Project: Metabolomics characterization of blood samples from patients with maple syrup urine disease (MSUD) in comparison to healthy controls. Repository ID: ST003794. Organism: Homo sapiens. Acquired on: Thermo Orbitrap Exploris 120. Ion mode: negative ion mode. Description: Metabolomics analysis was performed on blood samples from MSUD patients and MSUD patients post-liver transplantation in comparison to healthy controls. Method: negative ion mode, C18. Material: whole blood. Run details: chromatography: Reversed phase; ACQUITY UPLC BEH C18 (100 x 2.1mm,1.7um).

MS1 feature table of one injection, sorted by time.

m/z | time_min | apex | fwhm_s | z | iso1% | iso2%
290.088 | 0.52 | 4.5e5 | 6 | - | - | -
382.984 | 0.52 | 4.4e5 | 3 | - | - | -
389.131 | 0.52 | 4.0e5 | 3 | - | - | -
132.923 | 0.52 | 4.0e5 | 5 | - | - | -
304.115 | 0.52 | 3.7e5 | 2 | - | - | -
207.836 | 0.52 | 3.3e5 | 3 | - | - | -
161.045 | 0.52 | 2.9e5 | 4 | - | - | -
173.092 | 0.52 | 2.4e6 | 2 | - | - | -
155.009 | 0.52 | 1.5e6 | 2 | - | - | -
322.114 | 0.52 | 1.3e6 | 4 | - | - | -
386.017 | 0.52 | 1.1e6 | 2 | - | - | -
344.032 | 0.52 | 1.0e6 | 3 | - | - | -
134.046 | 0.52 | 8.7e5 | 5 | - | - | -
384.032 | 0.52 | 8.3e5 | 3 | - | - | -
203.103 | 0.52 | 8.2e5 | 2 | - | - | -
442.987 | 0.52 | 8.1e5 | 3 | - | - | -
244.130 | 0.52 | 7.6e5 | 3 | - | - | -
402.969 | 0.52 | 7.3e5 | 2 | - | - | -
230.114 | 0.52 | 7.0e5 | 2 | - | - | -
420.009 | 0.52 | 6.6e5 | 3 | - | - | -
404.014 | 0.52 | 6.4e5 | 4 | - | - | -
294.804 | 0.52 | 4.7e5 | 3 | - | - | -
228.099 | 0.52 | 4.1e5 | 2 | - | - | -
459.950 | 0.52 | 3.8e5 | 5 | - | - | -
273.120 | 0.52 | 3.2e5 | 3 | - | - | -
112.985 | 0.53 | 3.7e6 | 4 | - | - | -
110.024 | 0.53 | 1.9e6 | 6 | - | - | -
289.068 | 0.53 | 1.0e6 | 2 | - | - | -
160.915 | 0.53 | 5.2e5 | 3 | - | - | -
152.034 | 0.53 | 3.7e5 | 5 | - | - | -
119.034 | 0.53 | 3.6e5 | 2 | - | - | -
286.819 | 0.54 | 2.5e6 | 9 | - | - | -
96.951 | 0.54 | 2.2e6 | 8 | - | - | -
272.843 | 0.54 | 2.1e6 | 9 | - | - | -
173.004 | 0.54 | 1.9e6 | 6 | - | - | -
92.024 | 0.54 | 1.7e6 | 6 | - | - | -
334.842 | 0.54 | 1.4e6 | 5 | - | - | -
348.772 | 0.54 | 1.0e6 | 8 | - | - | -
286.925 | 0.54 | 9.8e5 | 7 | - | - | -
136.027 | 0.54 | 9.0e5 | 6 | - | - | -
422.752 | 0.54 | 7.2e5 | 9 | - | - | -
78.945 | 0.54 | 6.7e5 | 7 | - | - | -
274.840 | 0.54 | 6.6e5 | 9 | - | - | -
192.989 | 0.54 | 5.9e5 | 4 | - | - | -
342.734 | 0.54 | 5.7e5 | 7 | - | - | -
466.734 | 0.54 | 5.5e5 | 6 | - | - | -
122.024 | 0.54 | 5.0e5 | 9 | - | - | -
482.708 | 0.54 | 4.3e5 | 6 | - | - | -
268.070 | 0.54 | 4.0e5 | 2 | - | - | -
234.848 | 0.54 | 3.8e5 | 3 | - | - | -
444.734 | 0.54 | 3.7e5 | 4 | - | - | -
270.846 | 0.55 | 2.6e6 | 8 | - | - | -
283.068 | 0.55 | 1.8e6 | 6 | - | - | -
98.973 | 0.55 | 1.5e6 | 11 | - | - | -
197.970 | 0.55 | 1.3e6 | 5 | - | - | -
330.801 | 0.55 | 1.2e6 | 8 | - | - | -
328.804 | 0.55 | 1.0e6 | 8 | - | - | -
108.019 | 0.55 | 9.4e5 | 5 | - | - | -
292.827 | 0.55 | 8.9e5 | 4 | - | - | -
256.876 | 0.55 | 8.8e5 | 5 | - | - | -
292.858 | 0.55 | 8.6e5 | 9 | - | - | -
152.022 | 0.55 | 7.9e5 | 4 | - | - | -
392.801 | 0.55 | 7.8e5 | 6 | - | - | -
424.749 | 0.55 | 6.6e5 | 10 | - | - | -
366.790 | 0.55 | 6.2e5 | 11 | - | - | -
455.908 | 0.55 | 5.6e5 | 3 | - | - | -
428.760 | 0.55 | 5.6e5 | 3 | - | - | -
428.712 | 0.55 | 5.5e5 | 8 | - | - | -
250.948 | 0.55 | 5.4e5 | 4 | - | - | -
72.992 | 0.55 | 5.0e5 | 7 | - | - | -
244.835 | 0.55 | 4.8e5 | 7 | - | - | -
488.716 | 0.55 | 3.9e5 | 7 | - | - | -
214.884 | 0.56 | 3.0e6 | 10 | - | - | -
348.819 | 0.56 | 2.5e6 | 5 | - | - | -
136.917 | 0.56 | 2.2e6 | 10 | - | - | -
290.861 | 0.56 | 2.2e6 | 10 | - | - | -
332.845 | 0.56 | 2.0e6 | 6 | - | - | -
350.816 | 0.56 | 1.4e6 | 9 | - | - | -
406.778 | 0.56 | 1.4e6 | 8 | - | - | -
410.819 | 0.56 | 1.3e6 | 7 | - | - | -
390.804 | 0.56 | 1.0e6 | 3 | - | - | -
468.778 | 0.56 | 7.8e5 | 5 | - | - | -
92.944 | 0.56 | 6.7e5 | 10 | - | - | -
251.005 | 0.56 | 6.3e5 | 11 | - | - | -
402.736 | 0.56 | 5.9e5 | 8 | - | - | -
238.025 | 0.56 | 5.9e5 | 5 | - | - | -
430.757 | 0.56 | 5.3e5 | 5 | - | - | -
250.860 | 0.56 | 5.3e5 | 10 | - | - | -
410.772 | 0.56 | 4.5e5 | 8 | - | - | -
412.786 | 0.56 | 3.6e5 | 2 | - | - | -
391.911 | 0.56 | 3.5e5 | 2 | - | - | -
484.752 | 0.56 | 3.3e5 | 2 | - | - | -
290.920 | 0.56 | 3.1e5 | 4 | - | - | -
276.884 | 0.56 | 1.7e6 | 5 | - | - | -
180.066 | 0.56 | 1.6e6 | 6 | - | - | -
394.845 | 0.56 | 1.3e6 | 5 | - | - | -
200.056 | 0.56 | 9.9e5 | 6 | - | - | -
298.069 | 0.56 | 8.3e5 | 6 | - | - | -
364.793 | 0.56 | 8.0e5 | 6 | - | - | -
138.914 | 0.56 | 7.9e5 | 9 | - | - | -
378.012 | 0.56 | 7.4e5 | 3 | - | - | -
252.905 | 0.56 | 6.8e5 | 7 | - | - | -
457.953 | 0.56 | 6.5e5 | 5 | - | - | -
116.034 | 0.56 | 6.4e5 | 6 | - | - | -
412.817 | 0.56 | 5.8e5 | 6 | - | - | -
160.061 | 0.56 | 5.6e5 | 6 | - | - | -
531.885 | 0.56 | 5.6e5 | 7 | - | - | -
281.979 | 0.56 | 5.5e5 | 3 | - | - | -
515.911 | 0.56 | 5.5e5 | 2 | - | - | -
470.775 | 0.56 | 5.3e5 | 5 | - | - | -
413.924 | 0.56 | 4.6e5 | 4 | - | - | -
94.942 | 0.56 | 4.5e5 | 6 | - | - | -
273.971 | 0.56 | 3.9e5 | 4 | - | - | -
446.731 | 0.56 | 3.9e5 | 7 | - | - | -
132.058 | 0.56 | 3.9e5 | 3 | - | - | -
130.050 | 0.57 | 2.9e6 | 3 | - | - | -
198.917 | 0.57 | 2.2e6 | 5 | - | - | -
251.989 | 0.57 | 1.2e6 | 6 | - | - | -
135.894 | 0.57 | 1.2e6 | 5 | - | - | -
448.017 | 0.57 | 1.1e6 | 6 | - | - | -
426.035 | 0.57 | 1.0e6 | 4 | - | - | -
259.971 | 0.57 | 1.0e6 | 5 | - | - | -
187.108 | 0.57 | 9.0e5 | 3 | - | - | -
472.820 | 0.57 | 8.8e5 | 3 | - | - | -
204.941 | 0.57 | 8.3e5 | 3 | - | - | -
456.846 | 0.57 | 8.2e5 | 4 | - | - | -
237.988 | 0.57 | 7.6e5 | 6 | - | - | -
164.011 | 0.57 | 7.0e5 | 4 | - | - | -
199.072 | 0.57 | 6.6e5 | 3 | - | - | -
187.072 | 0.57 | 6.2e5 | 5 | - | - | -
316.012 | 0.57 | 5.5e5 | 4 | - | - | -
288.120 | 0.57 | 5.2e5 | 5 | - | - | -
112.039 | 0.57 | 5.1e5 | 6 | - | - | -
426.793 | 0.57 | 5.0e5 | 4 | - | - | -
245.114 | 0.57 | 4.2e5 | 4 | - | - | -
395.904 | 0.57 | 4.2e5 | 4 | - | - | -
519.952 | 0.57 | 4.1e5 | 4 | - | - | -
136.891 | 0.58 | 3.5e6 | 4 | - | - | -
352.861 | 0.58 | 2.0e6 | 5 | - | - | -
354.072 | 0.58 | 1.4e6 | 4 | - | - | -
71.013 | 0.58 | 1.3e6 | 4 | - | - | -
190.972 | 0.58 | 1.3e6 | 6 | - | - | -
252.973 | 0.58 | 1.2e6 | 4 | - | - | -
185.993 | 0.58 | 1.1e6 | 5 | - | - | -
330.879 | 0.58 | 1.0e6 | 3 | - | - | -
288.922 | 0.58 | 1.0e6 | 7 | - | - | -
244.023 | 0.58 | 8.7e5 | 5 | - | - | -
404.053 | 0.58 | 8.6e5 | 2 | - | - | -
281.044 | 0.58 | 6.7e5 | 4 | - | - | -
226.012 | 0.58 | 6.2e5 | 3 | - | - | -
230.007 | 0.58 | 5.0e5 | 2 | - | - | -
129.018 | 0.58 | 4.9e5 | 6 | - | - | -
416.958 | 0.58 | 4.7e5 | 3 | - | - | -
192.969 | 0.58 | 4.7e5 | 3 | - | - | -
442.009 | 0.58 | 4.6e5 | 2 | - | - | -
80.962 | 0.58 | 4.2e5 | 8 | - | - | -
193.815 | 0.58 | 4.2e5 | 7 | - | - | -
146.013 | 0.58 | 3.9e5 | 5 | - | - | -
80.987 | 0.58 | 3.6e5 | 3 | - | - | -
314.905 | 0.59 | 2.6e6 | 5 | - | - | -
341.039 | 0.59 | 2.6e6 | 3 | - | - | -
147.029 | 0.59 | 2.4e6 | 5 | - | - | -
191.019 | 0.59 | 1.8e6 | 4 | - | - | -
302.052 | 0.59 | 1.7e6 | 3 | - | - | -
342.044 | 0.59 | 1.7e6 | 5 | - | - | -
365.050 | 0.59 | 1.5e6 | 2 | - | - | -
155.865 | 0.59 | 1.3e6 | 7 | - | - | -
303.083 | 0.59 | 1.2e6 | 4 | - | - | -
408.992 | 0.59 | 1.1e6 | 4 | - | - | -
318.876 | 0.59 | 9.7e5 | 5 | - | - | -
240.051 | 0.59 | 6.1e5 | 3 | - | - | -
188.056 | 0.59 | 6.1e5 | 4 | - | - | -
247.994 | 0.59 | 6.1e5 | 3 | - | - | -
312.949 | 0.59 | 5.8e5 | 5 | - | - | -
158.925 | 0.59 | 5.7e5 | 4 | - | - | -
292.923 | 0.59 | 5.6e5 | 3 | - | - | -
434.864 | 0.59 | 5.6e5 | 4 | - | - | -
112.022 | 0.59 | 5.2e5 | 4 | - | - | -
439.085 | 0.59 | 4.6e5 | 3 | - | - | -
701.988 | 0.59 | 4.2e5 | 9 | - | - | -
172.011 | 0.59 | 3.8e5 | 3 | - | - | -
300.025 | 0.59 | 3.6e5 | 4 | - | - | -
260.025 | 0.59 | 3.3e5 | 4 | - | - | -
136.034 | 0.60 | 2.8e6 | 6 | - | - | -
116.071 | 0.60 | 2.6e6 | 8 | - | - | -
294.000 | 0.60 | 8.5e5 | 6 | - | - | -
231.031 | 0.60 | 7.9e5 | 2 | - | - | -
244.947 | 0.60 | 6.9e5 | 14 | - | - | -
428.057 | 0.60 | 4.9e5 | 4 | - | - | -
150.992 | 0.60 | 3.9e5 | 3 | - | - | -
726.032 | 0.60 | 9.2e5 | 7 | - | - | -
98.955 | 0.60 | 6.7e5 | 14 | - | - | -
285.073 | 0.60 | 4.5e5 | 2 | - | - | -
249.003 | 0.60 | 4.0e5 | 4 | - | - | -
184.985 | 0.60 | 3.7e5 | 8 | - | - | -
153.868 | 0.61 | 2.1e6 | 6 | - | - | -
402.994 | 0.61 | 1.2e6 | 13 | - | - | -
748.015 | 0.61 | 6.4e5 | 6 | - | - | -
535.037 | 0.61 | 5.0e5 | 10 | - | - | -
763.987 | 0.61 | 4.5e5 | 3 | - | - | -
